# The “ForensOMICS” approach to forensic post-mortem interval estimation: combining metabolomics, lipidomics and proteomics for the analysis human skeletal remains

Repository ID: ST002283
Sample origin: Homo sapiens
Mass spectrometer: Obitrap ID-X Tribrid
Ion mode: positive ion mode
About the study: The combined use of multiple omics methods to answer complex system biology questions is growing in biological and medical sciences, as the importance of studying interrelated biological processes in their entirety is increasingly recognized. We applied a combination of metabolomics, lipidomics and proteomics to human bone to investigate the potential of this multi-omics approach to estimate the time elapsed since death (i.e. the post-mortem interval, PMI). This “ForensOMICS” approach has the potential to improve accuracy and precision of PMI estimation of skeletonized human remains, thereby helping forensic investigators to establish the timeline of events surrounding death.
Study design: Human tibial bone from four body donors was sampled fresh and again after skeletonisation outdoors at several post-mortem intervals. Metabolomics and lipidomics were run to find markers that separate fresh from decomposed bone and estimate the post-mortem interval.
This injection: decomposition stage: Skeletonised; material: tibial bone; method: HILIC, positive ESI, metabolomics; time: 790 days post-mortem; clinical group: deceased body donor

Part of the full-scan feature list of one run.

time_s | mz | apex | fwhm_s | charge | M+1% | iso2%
186 | 149.071 | 1.5e5 | 5 | - | - | -
186 | 229.118 | 1.4e5 | 6 | - | - | -
186 | 112.075 | 1.3e5 | 5 | - | - | -
186 | 158.081 | 1.2e5 | 7 | - | - | -
186 | 157.097 | 1.2e5 | 6 | - | - | -
186 | 173.092 | 1.0e5 | 6 | - | - | -
186 | 269.112 | 1.0e5 | 4 | - | - | -
186 | 313.150 | 1.0e5 | 7 | - | - | -
186 | 346.277 | 9.3e4 | 75 | - | - | -
186 | 387.224 | 8.9e4 | 6 | - | - | -
186 | 350.169 | 8.7e4 | 4 | - | - | -
186 | 523.215 | 8.5e4 | 4 | - | - | -
186 | 771.349 | 7.9e4 | 4 | - | - | -
186 | 326.170 | 7.5e4 | 6 | - | - | -
186 | 314.134 | 7.3e4 | 10 | - | - | -
186 | 297.242 | 7.3e4 | 18 | - | - | -
186 | 399.170 | 6.8e4 | 13 | - | - | -
186 | 452.394 | 6.5e4 | 13 | - | - | -
186 | 230.149 | 6.4e4 | 4 | - | - | -
186 | 132.102 | 6.3e4 | 5 | - | - | -
186 | 534.311 | 3.5e5 | 6 | 1 | 25 | -
186 | 578.337 | 2.5e5 | 5 | 1 | 36 | -
186 | 268.165 | 1.2e5 | 7 | - | - | -
186 | 288.191 | 1.1e5 | 4 | - | - | -
186 | 478.229 | 1.1e5 | 5 | - | - | -
186 | 287.171 | 9.4e4 | 8 | - | - | -
186 | 272.160 | 8.6e4 | 5 | - | - | -
186 | 529.224 | 8.5e4 | 5 | - | - | -
186 | 120.080 | 7.5e4 | 5 | - | - | -
186 | 408.251 | 7.1e4 | 6 | - | - | -
187 | 273.084 | 9.6e4 | 4 | - | - | -
187 | 401.203 | 2.2e5 | 6 | - | - | -
188 | 299.171 | 3.5e5 | 4 | 1 | 15 | -
188 | 115.086 | 2.8e5 | 4 | - | - | -
188 | 184.108 | 2.2e5 | 5 | - | - | -
188 | 309.153 | 2.1e5 | 6 | - | - | -
188 | 204.134 | 1.9e5 | 4 | - | - | -
188 | 185.092 | 1.8e5 | 5 | - | - | -
188 | 405.238 | 1.7e5 | 3 | - | - | -
188 | 321.075 | 1.7e5 | 10 | - | - | -
188 | 284.160 | 1.6e5 | 9 | - | - | -
188 | 240.134 | 1.5e5 | 7 | - | - | -
188 | 430.265 | 1.4e5 | 7 | - | - | -
188 | 284.123 | 1.3e5 | 13 | - | - | -
188 | 452.278 | 1.2e5 | 4 | 2 | 45 | -
188 | 474.290 | 1.2e5 | 7 | - | - | -
188 | 312.191 | 1.0e5 | 5 | - | - | -
188 | 192.138 | 1.0e5 | 19 | - | - | -
188 | 202.118 | 1.0e5 | 3 | - | - | -
188 | 327.166 | 9.6e4 | 21 | - | - | -
188 | 419.315 | 8.8e4 | 12 | - | - | -
188 | 273.155 | 8.8e4 | 4 | - | - | -
188 | 458.261 | 8.7e4 | 6 | - | - | -
188 | 100.075 | 8.6e4 | 7 | - | - | -
188 | 555.313 | 8.4e4 | 4 | - | - | -
188 | 254.149 | 7.9e4 | 7 | - | - | -
188 | 410.240 | 7.5e4 | 5 | - | - | -
188 | 168.065 | 7.3e4 | 7 | - | - | -
188 | 478.974 | 7.2e4 | 7 | - | - | -
188 | 113.071 | 7.2e4 | 11 | - | - | -
188 | 142.050 | 6.6e4 | 4 | - | - | -
188 | 367.161 | 6.5e4 | 8 | - | - | -
188 | 265.129 | 6.5e4 | 4 | - | - | -
188 | 183.076 | 6.3e4 | 7 | - | - | -
188 | 754.441 | 6.3e4 | 6 | - | - | -
189 | 302.134 | 3.3e5 | 6 | - | - | -
189 | 336.152 | 2.9e5 | 8 | 1 | 14 | -
189 | 383.229 | 1.9e5 | 4 | - | - | -
189 | 269.159 | 1.4e5 | 10 | - | - | -
189 | 438.234 | 1.0e5 | 15 | - | - | -
189 | 225.133 | 8.8e4 | 8 | - | - | -
189 | 287.111 | 8.6e4 | 4 | - | - | -
189 | 269.124 | 7.2e4 | 4 | - | - | -
189 | 209.092 | 6.8e4 | 7 | - | - | -
189 | 411.296 | 6.6e4 | 6 | - | - | -
189 | 227.102 | 6.8e4 | 12 | - | - | -
190 | 324.116 | 2.1e5 | 6 | - | - | -
190 | 239.139 | 1.7e5 | 5 | - | - | -
190 | 359.229 | 1.4e5 | 5 | - | - | -
190 | 638.402 | 1.3e5 | 7 | 1 | 40 | -
190 | 213.171 | 8.5e4 | 4 | - | - | -
190 | 347.192 | 7.4e4 | 4 | - | - | -
190 | 222.148 | 6.9e4 | 6 | - | - | -
190 | 202.107 | 6.8e4 | 7 | - | - | -
191 | 128.070 | 2.1e5 | 6 | - | - | -
191 | 211.144 | 1.1e5 | 6 | - | - | -
191 | 292.211 | 9.3e4 | 6 | - | - | -
192 | 341.181 | 2.4e5 | 5 | - | - | -
192 | 288.155 | 2.2e5 | 6 | - | - | -
192 | 386.239 | 1.3e5 | 6 | - | - | -
192 | 373.140 | 1.1e5 | 5 | - | - | -
192 | 380.191 | 9.3e4 | 6 | - | - | -
192 | 496.304 | 7.8e4 | 6 | - | - | -
192 | 518.316 | 6.9e4 | 7 | - | - | -
192 | 536.402 | 6.7e4 | 20 | - | - | -
193 | 385.208 | 3.5e5 | 9 | - | - | -
193 | 410.171 | 3.2e5 | 5 | 1 | 23 | -
193 | 407.191 | 2.0e5 | 18 | - | - | -
193 | 328.150 | 1.6e5 | 5 | - | - | -
193 | 880.112 | 1.3e5 | 5 | - | - | -
193 | 578.413 | 1.1e5 | 5 | - | - | -
193 | 295.176 | 1.0e5 | 5 | - | - | -
193 | 381.176 | 1.0e5 | 7 | - | - | -
193 | 858.600 | 9.4e4 | 4 | - | - | -
193 | 127.050 | 8.7e4 | 5 | - | - | -
193 | 583.409 | 8.6e4 | 4 | - | - | -
193 | 420.222 | 8.5e4 | 6 | - | - | -
193 | 280.104 | 8.4e4 | 4 | - | - | -
193 | 594.946 | 7.7e4 | 4 | - | - | -
193 | 279.133 | 7.6e4 | 4 | - | - | -
193 | 436.218 | 7.0e4 | 4 | - | - | -
193 | 245.185 | 6.8e4 | 4 | - | - | -
193 | 359.192 | 6.5e4 | 8 | - | - | -
193 | 612.760 | 6.3e4 | 6 | - | - | -
194 | 564.265 | 1.7e5 | 6 | - | - | -
194 | 352.231 | 6.8e4 | 4 | - | - | -
194 | 534.051 | 1.4e5 | 6 | - | - | -
194 | 350.168 | 1.1e5 | 5 | - | - | -
194 | 350.132 | 9.9e4 | 5 | - | - | -
195 | 211.107 | 3.2e5 | 6 | 1 | 13 | -
195 | 140.070 | 1.8e5 | 6 | - | - | -
195 | 363.163 | 1.8e5 | 5 | - | - | -
195 | 112.075 | 1.1e5 | 6 | - | - | -
195 | 128.143 | 1.1e5 | 4 | - | - | -
195 | 286.187 | 1.0e5 | 3 | - | - | -
195 | 613.354 | 9.2e4 | 8 | - | - | -
195 | 280.127 | 8.3e4 | 6 | - | - | -
195 | 183.112 | 7.8e4 | 7 | - | - | -
195 | 414.175 | 7.5e4 | 3 | - | - | -
195 | 562.342 | 7.5e4 | 6 | - | - | -
195 | 316.284 | 1.2e5 | 4 | - | - | -
195 | 463.227 | 1.0e5 | 5 | - | - | -
195 | 187.107 | 7.3e4 | 5 | - | - | -
196 | 475.218 | 1.1e5 | 6 | - | - | -
196 | 495.292 | 7.3e4 | 5 | - | - | -
197 | 196.108 | 2.1e5 | 6 | - | - | -
197 | 366.166 | 7.1e4 | 6 | - | - | -
197 | 251.000 | 6.6e4 | 17 | - | - | -
197 | 241.129 | 6.6e4 | 18 | - | - | -
197 | 297.154 | 3.2e5 | 5 | 1 | 19 | -
197 | 338.132 | 3.1e5 | 6 | 1 | 13 | -
197 | 314.180 | 2.9e5 | 5 | - | - | -
197 | 316.150 | 2.9e5 | 5 | - | - | -
197 | 259.176 | 2.6e5 | 6 | - | - | -
197 | 252.074 | 2.0e5 | 6 | - | - | -
197 | 436.180 | 1.7e5 | 4 | - | - | -
197 | 308.157 | 1.5e5 | 5 | - | - | -
197 | 179.130 | 1.2e5 | 3 | - | - | -
197 | 414.198 | 1.1e5 | 5 | - | - | -
197 | 272.171 | 8.8e4 | 3 | - | - | -
197 | 498.255 | 8.8e4 | 4 | - | - | -
197 | 295.139 | 8.7e4 | 5 | - | - | -
197 | 323.171 | 7.5e4 | 4 | - | - | -
197 | 392.192 | 7.0e4 | 7 | - | - | -
197 | 800.559 | 6.8e4 | 14 | - | - | -
197 | 349.148 | 6.7e4 | 11 | - | - | -
197 | 517.273 | 6.5e4 | 5 | - | - | -
198 | 319.136 | 3.4e5 | 3 | - | - | -
198 | 601.940 | 2.9e5 | 3 | - | - | -
198 | 733.517 | 2.9e5 | 3 | - | - | -
198 | 321.153 | 2.8e5 | 5 | - | - | -
198 | 814.073 | 2.3e5 | 3 | - | - | -
198 | 756.032 | 2.2e5 | 3 | - | - | -
198 | 326.378 | 2.2e5 | 3 | - | - | -
198 | 836.086 | 2.0e5 | 3 | 2 | 65 | -
198 | 224.100 | 1.8e5 | 4 | - | - | -
198 | 777.543 | 1.8e5 | 3 | - | - | -
198 | 243.181 | 1.7e5 | 3 | - | - | -
198 | 857.598 | 1.7e5 | 3 | - | - | -
198 | 772.613 | 1.4e5 | 5 | - | - | -
198 | 306.144 | 1.3e5 | 6 | - | - | -
198 | 550.418 | 1.2e5 | 3 | - | - | -
198 | 282.144 | 1.2e5 | 6 | - | - | -
198 | 482.405 | 1.2e5 | 15 | - | - | -
198 | 905.695 | 1.1e5 | 3 | - | - | -
198 | 749.037 | 1.1e5 | 5 | - | - | -
198 | 283.144 | 1.1e5 | 4 | - | - | -
198 | 596.508 | 9.8e4 | 2 | - | - | -
198 | 328.126 | 9.7e4 | 5 | - | - | -
198 | 412.219 | 9.7e4 | 7 | - | - | -
198 | 248.100 | 9.3e4 | 5 | - | - | -
198 | 902.125 | 9.2e4 | 4 | - | - | -
198 | 843.581 | 9.0e4 | 2 | 2 | 76 | -
198 | 672.409 | 8.8e4 | 10 | - | - | -
198 | 520.237 | 8.5e4 | 5 | - | - | -
198 | 700.556 | 8.3e4 | 4 | - | - | -
198 | 705.011 | 8.0e4 | 4 | - | - | -
198 | 593.087 | 7.9e4 | 14 | - | - | -
198 | 329.109 | 7.8e4 | 6 | - | - | -
198 | 342.212 | 7.8e4 | 6 | - | - | -
198 | 351.164 | 7.8e4 | 8 | - | - | -
198 | 552.482 | 7.7e4 | 4 | - | - | -
198 | 289.118 | 7.6e4 | 3 | - | - | -
198 | 388.183 | 7.0e4 | 4 | - | - | -
198 | 393.211 | 7.0e4 | 9 | - | - | -
198 | 198.123 | 6.9e4 | 6 | - | - | -
198 | 425.311 | 6.9e4 | 8 | - | - | -
198 | 405.180 | 6.5e4 | 5 | - | - | -
198 | 514.390 | 6.5e4 | 18 | - | - | -
199 | 298.185 | 1.9e5 | 5 | - | - | -
199 | 162.055 | 1.1e5 | 6 | - | - | -
199 | 397.281 | 9.5e4 | 6 | - | - | -
199 | 511.200 | 8.1e4 | 4 | - | - | -
200 | 216.195 | 9.3e4 | 5 | - | - | -
200 | 270.154 | 7.3e4 | 6 | - | - | -
201 | 298.089 | 3.3e5 | 5 | 1 | 12 | -
201 | 156.113 | 1.7e5 | 5 | - | - | -
201 | 148.112 | 1.0e5 | 6 | - | - | -
201 | 186.076 | 1.0e5 | 8 | - | - | -
201 | 146.117 | 9.6e4 | 6 | - | - | -
201 | 225.123 | 7.9e4 | 9 | - | - | -
201 | 190.097 | 7.8e4 | 4 | - | - | -
201 | 496.276 | 7.3e4 | 6 | - | - | -
201 | 518.258 | 6.9e4 | 5 | - | - | -
201 | 542.329 | 6.7e4 | 5 | - | - | -
202 | 397.208 | 2.2e5 | 6 | 1 | 18 | -
202 | 142.122 | 1.8e5 | 5 | - | - | -
202 | 173.459 | 1.6e5 | 3 | - | - | -
202 | 533.717 | 1.3e5 | 6 | - | - | -
202 | 814.575 | 1.2e5 | 13 | - | - | -
202 | 419.190 | 1.1e5 | 5 | - | - | -
202 | 309.153 | 8.3e4 | 5 | - | - | -
202 | 252.095 | 7.3e4 | 6 | - | - | -
202 | 321.165 | 7.0e4 | 4 | - | - | -
202 | 501.382 | 6.6e4 | 6 | - | - | -
202 | 377.326 | 6.6e4 | 3 | - | - | -
202 | 128.070 | 7.2e4 | 7 | - | - | -
203 | 455.261 | 2.0e5 | 5 | - | - | -
203 | 432.222 | 6.9e4 | 5 | - | - | -
203 | 102.127 | 2.4e5 | 5 | - | - | -
203 | 209.102 | 2.2e5 | 5 | - | - | -
203 | 384.224 | 1.8e5 | 8 | - | - | -
203 | 406.206 | 1.7e5 | 5 | - | - | -
203 | 185.092 | 1.6e5 | 13 | - | - | -
203 | 458.261 | 1.6e5 | 6 | - | - | -
203 | 225.084 | 1.4e5 | 4 | - | - | -
203 | 360.217 | 1.3e5 | 7 | - | - | -
203 | 240.134 | 1.3e5 | 6 | - | - | -
203 | 183.091 | 1.2e5 | 5 | - | - | -
203 | 268.090 | 1.2e5 | 3 | - | - | -
203 | 727.024 | 1.1e5 | 5 | - | - | -
203 | 190.107 | 1.1e5 | 3 | - | - | -
203 | 355.161 | 1.0e5 | 5 | - | - | -
203 | 426.235 | 1.0e5 | 6 | - | - | -
203 | 254.159 | 9.9e4 | 3 | - | - | -
203 | 568.734 | 8.2e4 | 15 | - | - | -
203 | 443.261 | 7.9e4 | 8 | - | - | -
203 | 583.074 | 7.5e4 | 10 | - | - | -
204 | 228.134 | 2.1e5 | 6 | - | - | -
204 | 330.263 | 7.3e4 | 6 | - | - | -
205 | 115.086 | 1.6e5 | 6 | - | - | -
205 | 137.107 | 8.1e4 | 5 | - | - | -
206 | 231.170 | 1.3e5 | 6 | - | - | -
207 | 272.160 | 2.9e5 | 6 | 1 | 13 | -
207 | 328.150 | 2.0e5 | 8 | 1 | 15 | -
207 | 294.142 | 1.8e5 | 6 | - | - | -
207 | 139.086 | 1.8e5 | 5 | - | - | -
207 | 167.081 | 1.8e5 | 6 | - | - | -
207 | 184.108 | 1.5e5 | 6 | - | - | -
207 | 131.081 | 1.4e5 | 6 | - | - | -
207 | 373.208 | 1.2e5 | 8 | - | - | -
207 | 255.133 | 1.1e5 | 6 | - | - | -
207 | 144.102 | 1.1e5 | 5 | - | - | -
207 | 174.055 | 7.7e4 | 5 | - | - | -
207 | 151.123 | 6.3e4 | 6 | - | - | -
207 | 453.343 | 7.0e4 | 6 | - | - | -
208 | 171.076 | 9.5e4 | 6 | - | - | -
209 | 229.098 | 3.4e5 | 4 | 1 | 15 | -
209 | 213.123 | 2.8e5 | 12 | - | - | -
209 | 265.118 | 1.7e5 | 5 | - | - | -
209 | 121.039 | 1.3e5 | 5 | - | - | -
209 | 287.160 | 1.3e5 | 4 | - | - | -
209 | 254.149 | 1.2e5 | 6 | - | - | -
209 | 230.175 | 1.1e5 | 8 | - | - | -
209 | 251.080 | 1.0e5 | 4 | - | - | -
209 | 238.118 | 1.0e5 | 5 | - | - | -
209 | 114.055 | 9.8e4 | 6 | - | - | -
209 | 555.312 | 9.7e4 | 5 | - | - | -
209 | 153.063 | 8.0e4 | 4 | - | - | -
209 | 129.102 | 6.8e4 | 6 | - | - | -
209 | 246.977 | 6.8e4 | 4 | - | - | -
209 | 282.144 | 3.4e5 | 7 | 1 | 18 | -
209 | 324.116 | 3.2e5 | 5 | 1 | 17 | -
209 | 102.055 | 3.2e5 | 5 | - | - | -
209 | 321.153 | 2.1e5 | 5 | - | - | -
209 | 227.102 | 2.1e5 | 5 | - | - | -
209 | 528.313 | 1.6e5 | 8 | 1 | 29 | -
209 | 511.287 | 1.1e5 | 5 | - | - | -
209 | 393.177 | 1.0e5 | 5 | - | - | -
209 | 270.108 | 1.0e5 | 12 | - | - | -
209 | 283.212 | 9.3e4 | 5 | - | - | -
209 | 901.623 | 8.5e4 | 21 | - | - | -
209 | 655.880 | 7.4e4 | 4 | - | - | -
209 | 287.100 | 6.4e4 | 5 | - | - | -
210 | 116.118 | 3.1e5 | 5 | - | - | -
211 | 199.107 | 8.8e4 | 9 | - | - | -
212 | 278.113 | 1.0e5 | 6 | - | - | -
212 | 343.161 | 7.4e4 | 6 | - | - | -
212 | 214.180 | 7.1e4 | 8 | - | - | -
212 | 383.265 | 6.8e4 | 8 | - | - | -
213 | 273.155 | 1.8e5 | 6 | - | - | -
213 | 266.112 | 1.4e5 | 14 | - | - | -
213 | 607.428 | 9.9e4 | 7 | - | - | -
213 | 111.091 | 8.9e4 | 13 | - | - | -
213 | 399.224 | 8.9e4 | 12 | - | - | -
213 | 518.316 | 8.7e4 | 11 | - | - | -
213 | 134.096 | 7.0e4 | 5 | - | - | -
213 | 311.171 | 6.4e4 | 6 | - | - | -
214 | 295.137 | 3.3e5 | 7 | 1 | 15 | -
214 | 606.870 | 8.4e4 | 11 | - | - | -
214 | 288.095 | 7.1e4 | 10 | - | - | -
214 | 187.057 | 1.8e5 | 5 | - | - | -
214 | 540.329 | 1.3e5 | 12 | 1 | 25 | -
214 | 259.049 | 1.0e5 | 5 | - | - | -
214 | 398.203 | 9.3e4 | 5 | - | - | -
214 | 138.091 | 9.0e4 | 6 | - | - | -
214 | 458.224 | 8.7e4 | 5 | - | - | -
214 | 329.181 | 6.6e4 | 6 | - | - | -
216 | 314.170 | 2.3e5 | 10 | - | - | -
216 | 116.107 | 2.2e5 | 5 | - | - | -
216 | 584.355 | 2.0e5 | 9 | 1 | 26 | -
216 | 606.368 | 1.6e5 | 12 | 1 | 33 | -
216 | 562.342 | 1.5e5 | 11 | 2 | 58 | -
216 | 357.224 | 1.2e5 | 3 | - | - | -
216 | 183.112 | 8.1e4 | 9 | - | - | -
216 | 496.304 | 7.7e4 | 5 | 2 | 38 | -
216 | 237.084 | 3.3e5 | 5 | - | - | -
216 | 215.102 | 2.8e5 | 5 | 1 | 14 | 11
216 | 197.092 | 9.9e4 | 6 | - | - | -
216 | 173.092 | 6.4e4 | 6 | - | - | -
217 | 451.180 | 1.3e5 | 5 | - | - | -
217 | 169.097 | 7.8e4 | 5 | - | - | -
217 | 584.857 | 8.4e4 | 11 | - | - | -
218 | 229.118 | 2.7e5 | 5 | 1 | 13 | -
218 | 251.100 | 2.4e5 | 6 | - | - | -
218 | 140.070 | 1.1e5 | 10 | - | - | -
218 | 465.195 | 9.9e4 | 4 | - | - | -
218 | 299.171 | 2.5e5 | 8 | 1 | 12 | -
218 | 281.124 | 2.4e5 | 5 | - | - | -
218 | 226.068 | 2.0e5 | 6 | - | - | -
218 | 186.076 | 1.9e5 | 8 | - | - | -
218 | 513.817 | 1.7e5 | 6 | - | - | -
218 | 367.161 | 8.8e4 | 6 | - | - | -
218 | 112.075 | 6.9e4 | 7 | - | - | -
218 | 236.102 | 6.8e4 | 5 | - | - | -
218 | 358.208 | 6.6e4 | 14 | - | - | -
219 | 116.070 | 1.5e5 | 12 | - | - | -
219 | 318.238 | 8.3e4 | 4 | - | - | -
220 | 268.129 | 1.5e5 | 11 | - | - | -
220 | 289.186 | 1.2e5 | 6 | - | - | -
220 | 290.111 | 1.2e5 | 5 | - | - | -
220 | 172.096 | 1.0e5 | 6 | - | - | -
220 | 225.123 | 2.1e5 | 5 | - | - | -
220 | 197.128 | 1.4e5 | 5 | - | - | -
220 | 573.848 | 1.2e5 | 5 | - | - | -
220 | 628.883 | 1.1e5 | 6 | - | - | -
220 | 359.192 | 9.4e4 | 5 | - | - | -
220 | 337.150 | 8.9e4 | 7 | - | - | -
220 | 191.081 | 6.6e4 | 4 | - | - | -
220 | 281.160 | 6.6e4 | 9 | - | - | -
220 | 279.231 | 6.6e4 | 14 | - | - | -
220 | 205.962 | 6.5e4 | 4 | - | - | -
220 | 156.138 | 6.3e4 | 8 | - | - | -
221 | 322.137 | 3.3e5 | 7 | 1 | 12 | -
221 | 484.276 | 7.6e4 | 5 | - | - | -
221 | 332.127 | 7.3e4 | 7 | - | - | -
222 | 650.395 | 1.4e5 | 7 | - | - | -
222 | 578.077 | 1.4e5 | 22 | - | - | -
222 | 628.381 | 1.4e5 | 14 | - | - | -
222 | 217.154 | 1.1e5 | 6 | - | - | -
222 | 173.461 | 1.1e5 | 5 | - | - | -
222 | 307.137 | 1.0e5 | 6 | - | - | -
222 | 225.084 | 8.4e4 | 4 | - | - | -
222 | 387.187 | 8.2e4 | 6 | - | - | -
222 | 563.736 | 7.9e4 | 18 | - | - | -
222 | 195.112 | 6.8e4 | 7 | - | - | -
222 | 264.095 | 6.6e4 | 14 | - | - | -
222 | 672.408 | 1.2e5 | 12 | - | - | -
222 | 169.133 | 6.4e4 | 14 | - | - | -
224 | 252.095 | 2.1e5 | 6 | - | - | -
224 | 114.102 | 2.5e5 | 5 | - | - | -
224 | 141.066 | 2.4e5 | 8 | - | - | -
224 | 244.129 | 2.0e5 | 6 | - | - | -
224 | 948.718 | 1.9e5 | 12 | - | - | -
224 | 242.113 | 1.8e5 | 28 | - | - | -
224 | 816.639 | 1.7e5 | 10 | - | - | -
224 | 857.597 | 1.6e5 | 11 | 2 | 92 | -
224 | 254.113 | 1.5e5 | 7 | - | - | -
224 | 240.134 | 1.4e5 | 9 | - | - | -
224 | 285.155 | 1.4e5 | 7 | - | - | -
224 | 821.569 | 1.3e5 | 9 | 1 | 42 | -
224 | 286.139 | 1.3e5 | 7 | - | - | -
224 | 308.121 | 1.2e5 | 7 | - | - | -
224 | 522.355 | 1.1e5 | 7 | - | - | -
224 | 716.434 | 1.1e5 | 9 | 2 | 60 | -
224 | 665.920 | 1.1e5 | 5 | - | - | -
224 | 756.533 | 1.1e5 | 20 | - | - | -
224 | 128.070 | 1.0e5 | 6 | - | - | -
224 | 493.650 | 1.0e5 | 14 | - | - | -
224 | 167.081 | 1.0e5 | 7 | - | - | -
